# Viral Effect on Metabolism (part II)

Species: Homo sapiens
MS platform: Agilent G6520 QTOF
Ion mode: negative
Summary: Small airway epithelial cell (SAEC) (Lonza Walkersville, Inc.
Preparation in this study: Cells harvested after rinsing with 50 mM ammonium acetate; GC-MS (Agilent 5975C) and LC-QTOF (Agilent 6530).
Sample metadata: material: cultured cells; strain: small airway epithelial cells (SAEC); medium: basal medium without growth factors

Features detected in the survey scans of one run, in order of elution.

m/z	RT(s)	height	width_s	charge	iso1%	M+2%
291.102	326	1.1e3	27	-	-	-
325.020	327	2.8e3	41	-	-	-
826.499	327	1.7e3	22	1	54	-
265.147	328	1.4e3	44	-	-	-
571.290	328	1.4e3	32	1	40	-
780.027	328	1.0e3	40	-	-	-
265.032	328	9.4e2	6	-	-	-
791.552	329	1.8e3	17	-	-	-
134.972	330	9.8e2	23	-	-	-
279.076	330	9.3e2	8	-	-	-
809.511	331	2.0e3	21	-	-	-
824.488	331	1.3e3	22	1	63	-
447.271	331	9.6e2	17	-	-	-
269.245	331	9.2e2	19	-	-	-
433.293	332	1.5e3	194	-	-	-
115.041	333	2.5e3	30	-	-	-
210.915	333	9.3e2	17	-	-	-
280.984	335	2.9e3	30	-	-	-
279.081	335	1.1e3	24	-	-	-
211.063	336	1.6e3	7	-	-	-
275.105	336	1.6e3	14	-	-	-
265.031	336	1.0e3	13	-	-	-
119.136	337	1.3e3	65	-	-	-
569.272	337	1.0e3	34	-	-	-
301.073	337	9.6e2	8	-	-	-
352.038	338	1.5e3	38	-	-	-
287.098	338	9.2e2	31	-	-	-
744.515	339	1.4e3	18	1	48	-
261.055	339	1.3e3	9	-	-	-
798.471	340	1.5e3	20	1	62	-
271.011	341	9.8e2	10	-	-	-
174.956	341	9.2e2	26	-	-	-
279.077	341	9.2e2	10	-	-	-
352.044	342	1.2e3	8	-	-	-
137.025	343	1.3e3	32	-	-	-
344.983	343	1.2e3	14	-	-	-
780.477	344	2.0e3	20	1	54	-
380.976	344	1.6e3	40	-	-	-
372.109	344	1.3e3	55	-	-	-
342.115	344	1.1e3	10	-	-	-
388.815	344	1.0e3	117	-	-	-
414.248	344	9.6e2	19	-	-	-
301.070	345	1.6e3	18	-	-	-
366.053	345	1.2e3	34	1	38	-
165.021	345	1.0e3	12	-	-	-
263.041	346	1.7e3	23	-	-	-
344.979	346	1.3e3	26	-	-	-
754.463	346	1.1e3	21	-	-	-
756.474	346	1.1e3	23	1	56	-
755.461	349	1.4e3	19	-	-	-
289.072	349	1.1e3	33	-	-	-
802.556	349	1.0e3	23	1	56	-
325.025	350	1.5e3	12	-	-	-
269.247	350	1.2e3	78	-	-	-
287.102	351	9.7e2	9	-	-	-
157.013	352	2.8e3	25	-	-	-
234.048	352	1.4e3	80	-	-	-
258.920	352	9.1e2	20	-	-	-
291.099	355	1.3e3	25	-	-	-
194.058	355	9.2e2	14	-	-	-
194.986	357	1.3e3	112	-	-	-
132.936	357	1.2e3	67	-	-	-
344.984	361	1.4e3	36	-	-	-
351.093	361	1.2e3	42	-	-	-
447.271	361	9.7e2	27	-	-	-
174.059	362	1.9e3	116	-	-	-
287.101	362	1.2e3	18	-	-	-
197.001	363	1.2e3	10	-	-	-
341.028	363	1.0e3	18	-	-	-
305.029	363	1.0e3	14	-	-	-
969.003	364	1.1e3	70	1	33	-
115.075	366	2.3e3	94	-	-	-
291.100	368	1.2e3	10	-	-	-
174.955	368	1.0e3	75	-	-	-
244.986	368	1.0e3	56	-	-	-
503.163	368	9.8e2	35	-	-	-
205.053	369	1.7e3	123	-	-	-
365.264	369	1.2e3	99	-	-	-
194.057	370	1.4e3	33	-	-	-
215.038	371	1.7e3	10	-	-	-
307.013	371	1.2e3	33	-	-	-
261.057	374	1.8e3	75	-	-	-
205.050	375	1.4e3	8	-	-	-
327.014	375	1.2e3	38	-	-	-
132.997	377	1.1e3	37	-	-	-
316.062	377	1.1e3	19	-	-	-
352.855	377	9.9e2	90	-	-	-
134.973	378	1.1e3	67	-	-	-
164.035	379	2.8e3	28	-	-	-
345.088	379	1.6e3	86	-	-	-
263.043	381	2.0e3	52	-	-	-
265.147	382	1.2e3	40	-	-	-
305.029	383	1.1e3	7	-	-	-
432.265	383	9.3e2	20	-	-	-
257.044	385	1.4e3	17	-	-	-
269.044	386	1.6e3	77	-	-	-
347.012	386	9.4e2	21	-	-	-
255.027	387	2.2e3	85	-	-	-
165.026	387	9.7e2	14	-	-	-
380.975	389	2.1e3	125	-	-	-
192.072	390	9.6e2	8	-	-	-
265.029	391	1.4e3	50	-	-	-
132.996	392	1.2e3	84	-	-	-
316.064	392	9.5e2	24	-	-	-
248.048	393	1.8e3	22	-	-	-
250.037	393	9.8e2	25	-	-	-
257.047	394	1.3e3	63	-	-	-
262.073	394	1.2e3	39	-	-	-
250.034	394	9.1e2	11	-	-	-
276.049	395	1.2e3	39	-	-	-
220.887	395	9.3e2	85	-	-	-
220.066	397	1.2e3	21	-	-	-
234.046	397	1.1e3	13	-	-	-
341.025	397	1.1e3	95	-	-	-
135.971	398	1.6e3	43	-	-	-
311.169	398	1.1e3	48	-	-	-
183.007	399	1.3e3	97	-	-	-
138.019	399	9.3e2	83	-	-	-
269.245	401	9.9e2	19	-	-	-
305.033	402	1.9e3	41	-	-	-
275.105	402	1.6e3	56	-	-	-
157.014	402	1.3e3	25	-	-	-
208.932	402	9.4e2	21	-	-	-
174.958	402	9.3e2	10	-	-	-
303.051	403	1.3e3	36	-	-	-
98.952	403	1.2e3	126	-	-	-
291.101	403	1.1e3	32	-	-	-
580.963	403	9.1e2	96	-	-	-
465.106	404	9.7e2	34	-	-	-
265.144	404	9.3e2	4	-	-	-
345.091	405	1.4e3	8	-	-	-
605.997	405	1.3e3	112	-	-	-
269.058	405	1.0e3	11	-	-	-
351.086	405	9.7e2	8	-	-	-
316.060	406	9.6e2	11	-	-	-
248.052	407	1.4e3	7	-	-	-
276.050	408	1.2e3	29	-	-	-
192.069	408	1.2e3	127	-	-	-
208.936	408	9.5e2	11	-	-	-
242.176	409	1.5e3	45	-	-	-
644.958	410	1.8e3	231	-	-	-
275.105	411	1.8e3	50	-	-	-
173.957	411	1.5e3	116	-	-	-
235.000	412	9.2e2	29	-	-	-
220.065	413	1.5e3	43	-	-	-
347.011	413	1.2e3	19	-	-	-
210.917	413	9.8e2	9	-	-	-
194.055	414	1.2e3	14	-	-	-
132.936	415	1.6e3	97	-	-	-
327.017	415	1.6e3	46	-	-	-
119.136	415	1.3e3	62	-	-	-
185.154	415	9.5e2	36	-	-	-
265.028	416	1.3e3	33	-	-	-
242.178	417	1.3e3	6	-	-	-
388.813	417	1.0e3	23	-	-	-
156.953	417	9.6e2	14	-	-	-
345.091	418	1.5e3	11	-	-	-
181.068	418	1.2e3	13	-	-	-
269.249	418	1.1e3	16	-	-	-
447.271	418	9.6e2	77	-	-	-
234.046	419	1.1e3	25	-	-	-
208.933	420	1.3e3	26	-	-	-
969.006	421	9.7e2	10	-	-	-
250.033	421	9.1e2	28	-	-	-
344.983	422	1.5e3	49	-	-	-
186.974	423	9.7e2	94	-	-	-
202.052	424	2.5e3	61	-	-	-
430.970	424	1.5e3	13	-	-	-
354.854	424	9.5e2	38	-	-	-
265.148	425	1.2e3	30	-	-	-
117.058	427	1.4e3	77	-	-	-
416.265	427	9.7e2	107	-	-	-
325.021	429	2.6e3	43	-	-	-
388.815	429	1.0e3	84	-	-	-
176.983	430	2.0e3	186	-	-	-
263.046	432	1.7e3	17	-	-	-
262.073	434	1.4e3	39	-	-	-
351.091	437	1.2e3	10	-	-	-
210.918	437	1.0e3	52	-	-	-
292.989	437	9.9e2	31	-	-	-
232.922	438	1.6e3	28	-	-	-
430.973	438	1.4e3	25	-	-	-
269.247	438	1.3e3	54	-	-	-
192.902	439	1.0e3	57	-	-	-
144.994	439	1.0e3	88	-	-	-
305.026	439	9.9e2	14	-	-	-
194.938	440	1.5e3	128	-	-	-
138.941	441	2.3e3	147	-	-	-
269.043	441	1.4e3	47	-	-	-
290.993	441	1.1e3	29	-	-	-
185.153	441	1.0e3	24	-	-	-
581.365	441	9.1e2	33	-	-	-
248.048	442	2.0e3	14	-	-	-
257.046	442	1.5e3	49	-	-	-
341.104	442	1.2e3	13	-	-	-
365.109	442	1.0e3	39	-	-	-
315.253	442	9.5e2	36	-	-	-
225.079	443	2.5e3	188	-	-	-
271.009	443	1.3e3	16	-	-	-
253.022	444	2.1e3	10	-	-	-
